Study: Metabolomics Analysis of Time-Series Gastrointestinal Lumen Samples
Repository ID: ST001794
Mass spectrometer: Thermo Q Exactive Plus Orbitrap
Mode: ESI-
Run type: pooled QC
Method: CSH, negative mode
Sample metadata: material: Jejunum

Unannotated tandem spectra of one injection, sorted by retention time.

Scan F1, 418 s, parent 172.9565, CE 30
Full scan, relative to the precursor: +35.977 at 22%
154.946 100
172.956 19

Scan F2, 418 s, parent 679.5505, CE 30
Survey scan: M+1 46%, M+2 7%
73.439 70
177.657 77
201.418 100
267.408 67
276.627 75
514.221 73

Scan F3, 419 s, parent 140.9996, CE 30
88.816 92
92.583 100
103.452 88

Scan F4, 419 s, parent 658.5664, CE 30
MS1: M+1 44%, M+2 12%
154.136 30
199.311 100
274.382 27
325.117 25
480.296 29

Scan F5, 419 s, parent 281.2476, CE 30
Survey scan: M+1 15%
116.971 1
281.248 100

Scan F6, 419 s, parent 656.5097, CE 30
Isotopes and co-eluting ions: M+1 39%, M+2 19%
304.211 100
399.925 33
401.335 25
470.461 27

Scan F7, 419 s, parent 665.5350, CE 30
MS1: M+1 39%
121.257 88
173.659 84
229.360 100
243.214 90
441.842 97
657.366 92

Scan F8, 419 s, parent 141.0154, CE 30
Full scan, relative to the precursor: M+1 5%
71.983 100
118.030 70

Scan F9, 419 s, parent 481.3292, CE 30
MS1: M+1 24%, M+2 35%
107.086 26
108.853 26
391.233 100

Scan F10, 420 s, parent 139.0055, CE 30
96.958 100
139.005 35

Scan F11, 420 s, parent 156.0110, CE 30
78.972 1
79.980 2
92.049 43
156.011 100

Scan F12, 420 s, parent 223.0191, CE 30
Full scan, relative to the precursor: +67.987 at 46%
99.005 4
141.015 100
201.101 4

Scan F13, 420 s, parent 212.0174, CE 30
92.049 29
134.027 6
136.042 22
141.000 32
146.096 51
148.112 100
156.011 25
212.013 7

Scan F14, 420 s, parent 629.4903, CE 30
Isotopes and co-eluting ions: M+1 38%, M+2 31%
172.459 100
241.272 92
553.487 88

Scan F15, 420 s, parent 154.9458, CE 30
72.991 4
132.161 1
141.015 1
154.946 100

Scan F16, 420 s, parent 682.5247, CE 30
107.985 82
324.977 100
574.895 90
654.419 90

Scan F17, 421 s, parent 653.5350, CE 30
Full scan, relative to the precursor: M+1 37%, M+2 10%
86.891 84
144.930 70
510.036 100
595.150 99

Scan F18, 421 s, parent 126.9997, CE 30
83.379 100

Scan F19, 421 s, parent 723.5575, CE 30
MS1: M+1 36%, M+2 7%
117.035 4
281.247 100
282.253 3

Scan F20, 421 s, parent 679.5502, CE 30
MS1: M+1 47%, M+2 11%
72.310 83
173.643 74
179.539 81
202.736 100
504.331 78

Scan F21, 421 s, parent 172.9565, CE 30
154.946 100
172.957 20

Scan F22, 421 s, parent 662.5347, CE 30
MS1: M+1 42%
126.058 87
183.928 85
470.166 100
471.413 77

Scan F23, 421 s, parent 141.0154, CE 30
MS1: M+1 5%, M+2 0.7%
103.665 100

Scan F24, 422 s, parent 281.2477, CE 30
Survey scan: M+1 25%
70.310 1
281.248 100

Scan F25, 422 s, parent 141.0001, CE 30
70.123 65
79.993 76
98.955 100

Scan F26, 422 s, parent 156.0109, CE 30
78.972 2
79.980 4
92.049 47
156.011 100

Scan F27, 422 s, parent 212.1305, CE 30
92.049 28
93.033 5
134.027 7
136.042 21
141.000 32
146.096 45
148.112 100
156.011 22

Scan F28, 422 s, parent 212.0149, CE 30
92.049 28
134.026 7
136.042 26
141.000 31
146.096 47
148.112 100
156.011 21

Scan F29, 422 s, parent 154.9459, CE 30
72.991 5
80.359 1
132.979 1
135.289 1
145.209 1
146.608 1
154.946 100

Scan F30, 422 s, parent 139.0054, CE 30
96.958 100
139.006 31

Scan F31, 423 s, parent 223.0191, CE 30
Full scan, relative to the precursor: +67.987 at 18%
99.005 3
141.015 100

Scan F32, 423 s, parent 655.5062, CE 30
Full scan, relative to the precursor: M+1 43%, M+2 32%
77.630 41
246.760 50
304.191 53
304.224 100

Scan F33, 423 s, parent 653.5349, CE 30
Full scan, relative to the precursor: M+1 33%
100.130 11
190.871 11
295.044 11
337.331 14
365.362 16
404.808 12
593.571 100

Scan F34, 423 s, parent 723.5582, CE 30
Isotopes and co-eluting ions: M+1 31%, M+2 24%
117.035 9
281.248 100
282.252 5

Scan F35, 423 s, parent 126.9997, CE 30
97.718 90
111.763 100

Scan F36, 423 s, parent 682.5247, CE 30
96.242 82
145.251 100

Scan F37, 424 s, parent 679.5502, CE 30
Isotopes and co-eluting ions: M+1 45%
85.442 83
100.184 88
112.946 70
128.989 71
202.742 100
319.293 81
405.526 75

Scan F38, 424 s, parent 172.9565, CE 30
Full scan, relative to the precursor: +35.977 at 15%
154.946 100
172.957 19

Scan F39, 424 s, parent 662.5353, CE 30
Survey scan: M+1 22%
201.079 100
468.820 72
504.402 76
513.071 82

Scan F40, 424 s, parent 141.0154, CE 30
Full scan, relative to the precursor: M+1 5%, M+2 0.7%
84.392 83
89.789 100
94.713 79
99.295 90

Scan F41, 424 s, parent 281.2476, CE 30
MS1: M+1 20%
70.310 1
281.248 100

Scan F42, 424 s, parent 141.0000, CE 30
78.932 75
111.383 100
120.393 73

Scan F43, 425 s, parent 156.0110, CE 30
78.972 3
79.979 4
92.049 52
156.011 100

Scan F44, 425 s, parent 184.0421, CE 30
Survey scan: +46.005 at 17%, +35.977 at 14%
76.968 6
94.979 2
116.037 1
144.907 1
166.031 11
182.027 1
184.042 100

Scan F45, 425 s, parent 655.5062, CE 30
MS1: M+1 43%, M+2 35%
120.456 73
143.183 68
201.091 100

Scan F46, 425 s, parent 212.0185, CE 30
92.049 36
134.027 5
136.042 23
141.000 33
146.096 48
148.112 100
156.011 22

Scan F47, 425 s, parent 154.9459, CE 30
72.991 5
73.028 1
84.016 1
154.946 100

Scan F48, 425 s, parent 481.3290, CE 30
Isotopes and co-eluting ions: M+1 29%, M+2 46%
77.286 20
95.832 24
131.217 22
135.340 20
152.227 23
202.934 32
391.232 100

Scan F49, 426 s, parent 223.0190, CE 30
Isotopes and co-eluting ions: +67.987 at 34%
99.005 4
141.015 100

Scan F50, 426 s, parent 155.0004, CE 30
72.992 100
73.028 33
74.018 30

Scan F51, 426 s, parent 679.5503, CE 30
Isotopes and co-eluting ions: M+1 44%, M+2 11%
127.121 77
182.171 75
188.064 71
201.078 100
604.401 86
638.854 85

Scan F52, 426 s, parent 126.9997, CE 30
106.492 100

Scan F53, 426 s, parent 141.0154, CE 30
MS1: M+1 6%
72.822 82
87.700 83
104.003 100

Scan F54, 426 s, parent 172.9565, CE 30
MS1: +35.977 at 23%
154.946 100
172.957 20

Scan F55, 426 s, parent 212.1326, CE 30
92.049 33
134.027 5
136.042 24
141.000 34
146.096 47
148.112 100
156.011 25

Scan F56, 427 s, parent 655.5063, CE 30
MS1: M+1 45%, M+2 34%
82.845 87
119.036 77
152.632 82
153.787 85
157.225 78
238.403 100
242.535 82
265.493 85
282.478 90
374.477 88
462.721 87
538.018 92

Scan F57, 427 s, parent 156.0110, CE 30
78.972 1
79.979 2
92.049 45
156.011 100

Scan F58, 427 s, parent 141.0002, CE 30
80.359 81
99.957 83
121.021 100

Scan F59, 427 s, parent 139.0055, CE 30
73.313 4
76.219 4
83.651 4
88.764 4
94.746 4
96.959 100
127.030 4
139.006 38

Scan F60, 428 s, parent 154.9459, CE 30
72.991 5
82.877 1
154.946 100

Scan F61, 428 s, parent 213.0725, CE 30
92.049 17
93.052 18
136.042 16
137.046 10
141.000 13
142.004 21
147.099 50
148.111 11
149.115 100
156.011 10
157.015 13

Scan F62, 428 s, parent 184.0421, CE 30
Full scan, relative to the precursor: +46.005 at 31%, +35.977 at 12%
76.968 4
94.979 3
166.031 10
184.042 100

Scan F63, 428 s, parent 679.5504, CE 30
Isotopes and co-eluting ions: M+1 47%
76.393 55
95.375 49
112.052 48
119.212 46
124.758 51
132.364 56
132.650 60
164.461 63
200.736 100
229.125 66
596.177 59

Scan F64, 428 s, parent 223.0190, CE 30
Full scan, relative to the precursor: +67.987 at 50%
141.015 100

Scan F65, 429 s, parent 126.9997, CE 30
82.915 93
123.802 100
124.432 92

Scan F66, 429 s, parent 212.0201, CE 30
92.049 33
136.042 23
141.000 33
146.096 46
148.112 100
156.011 20

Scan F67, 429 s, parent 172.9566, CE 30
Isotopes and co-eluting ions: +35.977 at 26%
154.946 100
172.957 21

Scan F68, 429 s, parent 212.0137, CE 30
92.049 31
134.027 5
136.042 24
141.000 34
146.096 42
148.112 100
156.011 21
212.014 7

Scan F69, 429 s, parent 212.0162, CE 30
92.049 31
134.027 5
136.042 22
141.000 31
146.096 45
148.112 100
156.011 24

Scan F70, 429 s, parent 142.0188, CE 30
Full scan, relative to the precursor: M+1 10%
70.071 83
78.933 85
80.062 88
83.995 75
85.961 89
87.991 100
89.959 94
89.989 91
91.863 86
96.904 85
98.114 86
99.935 85
109.885 94
121.076 99
124.850 82
134.826 90
136.092 98

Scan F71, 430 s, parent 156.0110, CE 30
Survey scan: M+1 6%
78.972 1
92.049 46
156.011 100

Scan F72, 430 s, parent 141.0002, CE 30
77.374 93
81.189 87
82.893 100
97.518 89

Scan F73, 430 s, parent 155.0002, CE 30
72.991 100
87.986 18

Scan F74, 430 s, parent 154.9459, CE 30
72.991 5
154.946 100
